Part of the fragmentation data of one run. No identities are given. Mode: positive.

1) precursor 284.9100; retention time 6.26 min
80.893 100
84.013 4
90.975 42
99.054 5
123.124 5
145.065 3
149.035 18
158.825 4
159.982 5
202.031 4
216.008 5
216.929 7
227.077 3
244.047 3
268.891 10

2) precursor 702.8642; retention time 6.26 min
90.947 7
158.912 15
226.885 100
294.811 11
362.939 21
430.883 7

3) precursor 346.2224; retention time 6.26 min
61.960 9
80.980 30
82.998 8
84.044 8
90.963 38
102.100 100
103.073 41
123.109 31
124.042 20
142.979 26
158.966 14
185.040 10
189.003 9
206.218 8
207.033 16
210.907 13
220.930 6
223.982 23
246.087 27
247.170 63
278.957 9
289.003 10

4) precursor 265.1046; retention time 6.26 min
56.996 9
57.903 10
80.974 100
82.974 14
84.033 14
90.941 10
98.968 27
102.128 38
116.899 9
128.994 41
134.988 17
145.033 43
159.072 14
184.231 34
189.072 10
193.202 13
202.063 23
205.074 14
206.960 9
215.066 9
223.154 21
246.147 9

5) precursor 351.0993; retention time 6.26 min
80.898 88
82.960 26
90.926 35
101.034 38
104.950 100
123.132 32
142.979 24
146.874 20
158.982 20
184.115 34
202.035 53
214.757 29
215.139 30
216.064 19
224.944 50
227.992 96
230.917 43
242.854 66
282.898 85
290.874 23
293.011 35
300.852 19

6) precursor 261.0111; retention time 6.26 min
56.932 4
62.938 4
80.971 77
82.935 10
84.069 3
86.116 6
90.977 4
119.975 3
134.992 100
141.041 4
144.960 4
149.065 7
159.078 4
160.049 6
161.034 5
176.949 7
200.908 5
202.835 6
203.176 4
216.946 4
218.984 5
243.245 8

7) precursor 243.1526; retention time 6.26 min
54.995 4
56.948 19
57.943 3
61.979 15
67.036 4
81.081 20
84.018 10
85.001 13
95.078 6
102.125 100
103.055 7
116.153 4
123.128 38
128.097 4
143.043 23
145.091 14
184.160 3
184.927 4
193.077 18
202.052 27

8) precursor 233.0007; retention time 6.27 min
56.950 28
59.005 24
81.100 19
82.959 54
91.040 25
93.041 11
95.106 27
96.882 100
104.913 79
130.999 12
133.099 18
148.895 10
151.107 13
152.972 20
159.064 14
161.011 12
174.955 22
177.019 11
186.935 21
204.820 10
205.164 23
215.152 39

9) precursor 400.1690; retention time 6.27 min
80.942 4
86.037 4
88.038 7
102.014 7
110.893 4
123.084 9
134.976 4
158.043 6
185.000 4
196.027 5
202.143 4
213.028 4
214.983 18
216.098 6
221.047 100
240.934 13
247.062 5
258.898 38
263.931 4
269.025 28
331.907 4
352.135 73

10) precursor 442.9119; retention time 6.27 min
80.901 20
90.897 58
102.072 19
123.101 20
149.015 22
158.978 35
166.917 11
170.971 68
190.980 19
202.020 16
216.055 17
221.138 59
239.049 100
249.048 64
285.070 12
299.037 25
306.815 20
324.964 14
335.778 17
342.774 14
354.845 11
384.842 13

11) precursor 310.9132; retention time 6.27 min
64.943 5
73.009 18
80.940 9
90.984 26
107.011 10
134.980 15
140.876 3
162.805 3
175.059 21
184.951 9
214.967 3
221.004 81
225.120 37
227.002 8
230.944 12
238.984 100
242.913 39
253.006 5
271.004 4

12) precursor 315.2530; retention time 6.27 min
56.936 13
61.968 14
91.030 14
92.089 9
101.028 8
102.039 100
123.130 68
134.973 20
139.032 13
143.067 20
145.039 15
149.068 10
184.132 10
189.012 15
193.111 52
202.134 45
203.070 14
226.090 11
227.015 9
246.110 42
265.064 10
302.236 9

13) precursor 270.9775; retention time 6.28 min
56.930 4
80.972 7
82.911 6
87.980 4
91.052 7
102.132 5
104.924 41
116.972 9
123.115 7
134.987 100
142.975 4
144.958 5
165.065 4
189.046 3
202.185 5
203.014 15
220.919 9
242.734 5
243.120 5

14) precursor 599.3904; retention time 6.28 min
84.072 10
102.111 44
123.068 17
159.023 3
166.124 14
184.132 85
202.100 10
216.097 93
242.031 3
285.190 11
298.231 100
302.159 20
385.310 49
416.197 5
459.200 8
467.265 7
499.216 24

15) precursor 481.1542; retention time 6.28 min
80.899 43
82.966 50
90.931 44
102.085 11
140.934 17
158.895 42
208.926 38
216.890 91
218.859 100
226.884 60
230.988 31
240.859 15
249.048 10
276.986 22
284.924 12
286.955 11
298.868 19
314.964 11
344.848 17
345.152 11
362.869 12
370.739 10

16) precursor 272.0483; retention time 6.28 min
56.985 5
57.965 100
81.024 12
84.021 8
99.000 4
102.116 5
104.907 5
115.021 11
123.056 44
134.983 4
136.021 7
140.039 9
143.043 4
145.006 4
164.035 4
202.143 6
213.830 4

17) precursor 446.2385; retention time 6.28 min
73.052 29
91.081 29
91.993 9
98.990 77
123.039 22
144.933 8
149.034 17
150.033 9
166.955 12
202.050 30
216.180 8
225.048 8
241.027 7
246.263 18
324.957 9
325.805 10
341.170 9
342.133 10
346.095 16
358.720 15
359.165 27
360.045 100

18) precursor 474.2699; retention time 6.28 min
123.147 31
134.068 3
158.974 18
176.009 8
216.134 100
219.995 5
242.021 4
260.079 56
286.162 4

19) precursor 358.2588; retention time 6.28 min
54.968 6
81.036 6
99.037 100
104.128 3
123.150 14
144.037 38
215.953 3
225.017 4
269.134 16

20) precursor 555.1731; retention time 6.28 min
102.099 22
104.996 28
140.098 30
159.000 26
184.148 24
216.961 100
226.958 95
230.927 91
241.071 69
242.101 22
282.857 39
292.941 43
298.214 46
298.975 40
300.912 23
309.110 21
341.163 26
350.695 26
351.083 27
359.040 19
366.819 29
367.166 21

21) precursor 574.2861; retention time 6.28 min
80.950 6
84.049 4
102.124 21
123.089 43
124.031 12
144.122 7
145.039 3
158.955 31
160.017 7
175.980 6
203.019 3
216.114 100
217.140 52
260.076 4
284.895 4
360.131 67
361.189 70
371.162 4
387.083 6
448.880 4
487.665 3

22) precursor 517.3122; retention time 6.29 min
90.950 10
102.126 100
123.040 18
142.076 8
157.956 6
184.200 15
200.102 15
202.134 7
216.165 5
221.052 16
225.070 18
239.096 25
257.109 22
295.057 5
302.209 48
312.856 7
328.276 7
384.391 8
417.208 12
432.202 5
449.350 38
470.365 27

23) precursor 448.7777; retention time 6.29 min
80.968 52
90.931 46
123.123 44
134.980 63
176.930 54
184.137 45
202.081 38
206.851 35
243.086 26
244.887 100
254.823 40
264.873 28
270.883 34
292.049 36
298.086 30
312.669 48
313.107 66
322.898 69
330.994 52
334.203 32
341.737 36
380.804 40

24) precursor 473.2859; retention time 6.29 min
80.945 7
102.065 100
123.081 22
124.997 7
128.172 4
132.981 5
134.893 5
172.869 5
184.230 7
200.884 10
202.158 7
216.165 11
216.991 11
226.875 5
231.089 9
249.007 6
292.913 7
302.171 10
352.729 7
353.042 7
373.185 22
426.277 11

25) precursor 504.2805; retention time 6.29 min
91.024 13
102.138 57
123.066 66
141.959 13
148.963 12
158.975 38
216.100 100
246.132 27
260.062 24
290.162 54
299.223 33
299.998 38
358.939 14
359.807 13
360.228 14
363.173 12
364.252 13
404.187 52
434.409 11
436.036 11
443.975 11
468.323 15

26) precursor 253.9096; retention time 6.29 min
56.906 8
72.917 15
80.974 23
90.887 79
109.121 7
115.013 23
123.013 16
124.098 9
132.122 9
148.829 9
167.809 9
170.056 7
173.895 13
185.859 8
194.098 7
197.024 10
198.017 11
210.269 13
226.183 15
229.867 14
236.041 100
237.097 9

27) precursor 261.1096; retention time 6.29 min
56.999 5
62.938 6
80.929 96
82.957 8
90.978 6
120.094 3
126.028 3
135.010 100
140.832 4
142.910 5
144.931 4
148.896 5
159.053 5
160.095 5
161.064 4
177.016 7
205.169 4
214.938 3
217.172 5
219.129 7
243.224 17
261.112 93

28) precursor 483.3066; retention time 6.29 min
102.124 100
123.105 17
128.111 4
167.150 5
182.134 25
184.023 23
185.102 10
226.855 9
279.158 3
288.962 5
298.234 8
299.145 7
302.256 6
329.340 4
365.111 4
383.169 13
385.376 7
415.027 6

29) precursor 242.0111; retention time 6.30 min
56.955 6
57.937 11
69.003 5
80.984 5
86.064 85
98.935 9
101.078 15
102.005 8
105.974 6
114.063 21
123.120 13
126.071 52
127.998 8
130.031 5
157.925 100
159.029 8
159.995 42
164.083 7
175.864 41
213.963 16
216.059 73
234.035 11

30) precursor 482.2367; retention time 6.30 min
81.047 4
83.999 15
90.892 5
102.088 4
120.000 5
123.146 6
141.996 14
161.945 5
166.148 12
184.137 85
209.930 27
218.943 4
226.804 5
298.214 95
299.003 4
328.013 11
342.134 4
345.750 10
385.981 4
432.105 5
442.117 8
482.242 100

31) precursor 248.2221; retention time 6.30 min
57.055 12
70.022 5
88.101 16
106.057 100
204.169 7
222.067 5
224.853 4

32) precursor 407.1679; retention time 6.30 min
80.918 7
82.983 8
90.899 13
135.062 100
142.870 4
144.910 5
158.831 9
202.962 21
212.945 5
218.953 6
220.804 10
224.945 6
226.953 7
240.918 4
242.815 4
270.950 49
281.019 4
289.031 5
292.972 7
338.839 10
339.249 5
348.826 6

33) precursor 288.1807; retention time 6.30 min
55.963 5
56.919 4
57.984 11
72.096 10
74.099 100
80.942 8
82.873 5
85.097 4
90.921 5
100.071 19
107.860 4
123.064 14
143.929 12
147.071 12
156.006 12
162.058 16
164.047 5
165.162 4
175.968 7
215.976 7
220.071 5
230.139 3

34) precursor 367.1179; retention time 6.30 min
80.887 33
82.938 10
84.888 15
90.947 26
105.044 60
162.989 33
172.939 8
186.957 7
190.918 8
202.989 15
222.896 9
226.087 54
231.085 19
240.925 27
243.984 100
248.874 28
270.992 23
288.840 8
298.765 7
299.139 13
302.831 8
348.945 6

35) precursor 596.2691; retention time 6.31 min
84.072 15
90.988 6
102.099 4
107.967 5
158.876 6
166.088 20
184.123 5
199.802 3
213.196 5
227.041 3
241.918 4
249.128 4
298.191 100
299.050 7
302.079 6
346.038 4
442.257 8
459.955 4
482.968 5
496.015 5
578.310 5

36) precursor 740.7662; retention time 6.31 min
80.907 10
90.917 11
158.932 16
206.809 21
216.977 100
227.046 52
264.813 16
274.857 19
284.761 12
332.888 34
342.934 24
350.936 9
352.949 17
368.852 8
400.965 15
410.742 25
420.770 13
468.877 19
479.001 17
486.993 10
540.874 11
576.986 8

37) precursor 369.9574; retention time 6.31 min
80.944 35
91.018 66
105.061 7
107.907 6
149.020 92
149.971 50
166.966 80
168.008 43
176.006 54
184.063 8
202.066 9
217.910 10
225.955 9
281.084 16
282.050 31
283.689 8
298.982 25
300.033 100
301.732 7
302.116 16
311.955 6
328.060 11

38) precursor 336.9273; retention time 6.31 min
64.910 36
80.953 100
82.919 41
91.021 29
102.103 16
123.166 11
141.075 12
142.085 11
142.934 34
188.986 12
191.086 7
193.190 9
195.981 12
200.981 18
209.043 13
217.086 7
218.843 10
230.819 27
231.172 15
268.898 41
278.998 22
286.845 8

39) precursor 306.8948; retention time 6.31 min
56.951 3
58.962 30
64.937 4
80.929 9
90.994 46
104.956 100
120.070 5
123.121 9
134.965 13
145.043 3
158.891 9
173.020 23
191.023 14
202.036 4
222.896 16
230.913 4
240.849 37
241.282 5
249.150 8
251.003 8
259.043 6
291.016 5

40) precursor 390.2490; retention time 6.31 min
61.949 7
80.992 18
83.981 8
98.996 9
102.053 100
123.130 35
145.017 12
146.036 8
184.042 8
189.165 18
195.877 8
202.021 14
206.090 7
209.889 21
216.133 8
246.012 16
249.045 30
250.047 9
284.946 10
285.348 11
290.068 22
372.039 9

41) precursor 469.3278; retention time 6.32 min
86.060 4
102.093 100
123.136 17
128.042 5
168.058 15
184.143 10
286.189 11
329.343 4
369.231 21

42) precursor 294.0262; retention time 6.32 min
56.985 22
57.951 25
67.027 20
80.960 69
90.909 30
101.057 42
102.056 88
103.111 28
122.990 84
145.019 20
156.861 20
159.028 20
164.047 100
171.118 26
175.958 40
202.131 92
203.090 48
221.055 22
225.898 52
243.820 15
251.122 15
276.253 16

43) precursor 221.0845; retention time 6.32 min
57.023 3
58.964 3
68.991 3
73.040 42
74.029 4
75.049 13
90.987 41
92.014 6
93.022 16
95.105 6
97.085 4
121.080 5
135.123 5
148.992 100
162.922 5
177.045 7
205.068 17
208.943 14

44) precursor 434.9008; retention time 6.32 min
91.053 46
99.027 66
102.103 62
104.920 100
123.110 66
158.841 21
163.019 42
171.012 28
172.974 46
184.009 36
202.105 84
216.838 39
231.015 96
234.087 19
240.885 91
248.927 36
252.901 24
284.139 21
285.289 23
298.881 84
334.773 97
366.913 33

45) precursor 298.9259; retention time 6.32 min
56.978 12
80.980 60
82.902 19
89.063 7
90.881 36
102.079 9
104.957 100
145.044 7
163.026 55
170.970 17
172.907 14
202.014 9
212.920 16
222.946 14
227.027 8
230.893 26
239.895 9
240.907 35
270.868 15
281.064 53
282.829 10
283.212 13

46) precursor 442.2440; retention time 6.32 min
80.963 6
84.041 9
99.075 5
102.118 23
103.142 5
123.077 55
159.090 13
170.984 9
176.064 6
184.085 8
202.051 16
216.097 94
217.164 8
228.128 100
247.976 6
250.186 6
254.076 6
285.298 12
298.223 6
335.239 23
342.218 6
392.182 7

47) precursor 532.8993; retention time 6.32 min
80.991 22
90.976 14
102.100 13
134.984 100
149.084 12
166.958 14
200.911 15
202.983 15
216.911 42
221.080 34
225.018 30
226.991 34
231.008 14
239.026 40
260.833 21
261.182 15
270.926 96
278.991 13
298.976 37
328.892 31
339.070 14
396.828 25

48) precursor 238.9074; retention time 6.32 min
56.922 6
64.912 5
72.994 48
80.999 6
84.931 4
89.048 16
90.982 62
105.107 11
111.023 5
123.068 10
133.133 5
151.080 7
154.986 3
163.061 5
167.037 5
179.082 4
181.038 3
197.018 5
221.038 100

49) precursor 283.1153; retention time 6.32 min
54.945 12
83.023 3
87.997 38
142.057 100
146.888 4
176.988 3

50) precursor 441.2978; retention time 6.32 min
57.995 9
80.912 30
99.075 100
102.085 89
123.093 27
140.132 52
143.161 7
184.106 48
202.104 8
202.980 6
216.238 7
301.315 11
302.245 16
304.996 10
315.160 32
329.072 9
334.928 10
341.194 24
352.066 24
373.313 7
383.445 7
423.082 11

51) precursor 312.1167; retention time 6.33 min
57.042 3
72.979 7
80.969 4
86.099 7
90.932 28
91.987 5
107.943 6
168.004 4
176.034 100
189.881 5
194.992 3
200.104 4
221.100 32
222.102 42
225.106 10
226.006 19
239.131 17
240.044 58
243.961 5
264.133 59
284.142 4

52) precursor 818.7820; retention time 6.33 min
80.906 8
216.914 100
226.940 74
284.852 10
305.094 7
342.677 22
343.038 12
352.977 53
362.903 8
376.395 9
390.833 7
411.061 19
419.007 9
420.801 17
421.227 17
430.852 8
438.883 8
479.030 20
488.915 11
500.748 9
546.929 9
666.304 7

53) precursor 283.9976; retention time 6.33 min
80.902 100
90.996 36
99.049 3
123.023 5
148.932 17
158.874 6
159.962 3
202.116 4
217.020 3
242.780 3
268.990 4

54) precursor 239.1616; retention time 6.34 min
56.962 8
58.978 4
69.007 7
73.026 37
82.922 4
88.945 23
90.924 60
99.029 4
104.927 16
109.057 7
123.044 12
129.999 4
149.025 6
151.036 4
162.963 6
165.022 6
171.038 5
181.229 5
193.028 5
196.789 4
211.127 4
221.029 100

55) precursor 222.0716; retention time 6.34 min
72.995 36
74.021 19
91.006 39
92.031 22
166.087 4
202.055 4
204.093 100

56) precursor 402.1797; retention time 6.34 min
73.062 22
80.885 26
91.001 22
99.019 45
140.882 17
148.956 33
167.076 25
171.171 18
208.963 18
221.123 39
222.027 55
225.113 94
226.101 100
227.074 19
239.043 40
239.977 67
266.811 19
295.045 32
296.020 72
299.119 23
300.096 39
314.190 18

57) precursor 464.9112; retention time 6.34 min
81.027 27
91.000 13
102.111 15
123.067 6
135.004 100
142.947 6
158.942 8
193.116 11
203.032 12
217.013 36
227.026 6
231.063 6
260.911 17
270.926 42
278.849 8
282.795 7
293.025 6
328.906 21
329.354 6
338.968 7
346.817 11
350.912 12

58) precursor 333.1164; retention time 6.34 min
80.899 100
82.935 8
91.028 26
98.941 8
123.121 20
128.956 16
135.023 38
143.018 9
159.015 10
166.870 14
188.915 16
196.994 32
202.064 12
207.049 11
216.191 16
217.065 8
250.244 7
265.006 18
272.950 10
287.099 9
304.941 11
315.090 10

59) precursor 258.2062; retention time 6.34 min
57.046 13
57.947 77
81.023 22
85.079 9
86.074 5
95.027 5
101.107 48
102.130 33
118.159 34
123.138 47
125.950 5
140.125 7
158.075 100
175.986 5
184.036 5
200.009 5
201.985 5
213.821 5
214.123 6
229.840 20
230.161 14
240.025 14

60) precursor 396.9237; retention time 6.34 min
64.989 4
80.922 21
82.904 8
90.926 11
135.000 100
143.007 6
201.129 5
203.009 22
218.882 3
220.902 8
230.965 4
242.875 5
260.812 7
268.999 3
270.907 25
280.842 4
282.965 7
292.770 3
297.130 3
328.754 10
329.248 8
346.822 5

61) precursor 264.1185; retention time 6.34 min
57.947 17
81.057 7
82.944 3
102.141 11
123.079 11
144.120 9
161.965 4
201.990 4
204.045 53
206.241 3
214.010 4
220.152 6
221.124 8
222.024 100
246.001 6
246.932 4

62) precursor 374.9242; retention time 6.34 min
64.892 6
80.930 21
82.929 13
90.991 100
123.156 9
135.105 21
140.829 6
158.922 40
170.962 45
191.059 33
202.037 6
217.064 6
226.860 7
238.996 25
249.010 70
256.788 9
260.935 5
285.094 8
288.977 5
307.013 10
314.867 12
317.063 9

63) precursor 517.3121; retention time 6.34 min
80.962 39
91.007 23
123.109 62
142.107 27
162.110 23
168.032 23
184.081 21
200.251 57
201.071 51
216.079 100
224.936 29
240.060 25
257.125 48
258.147 54
260.048 21
302.174 35
303.183 40
318.207 28
385.414 49
404.947 24
450.281 87
470.994 21

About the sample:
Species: Homo sapiens
Instrument: Orbitrap Eclipse
Sample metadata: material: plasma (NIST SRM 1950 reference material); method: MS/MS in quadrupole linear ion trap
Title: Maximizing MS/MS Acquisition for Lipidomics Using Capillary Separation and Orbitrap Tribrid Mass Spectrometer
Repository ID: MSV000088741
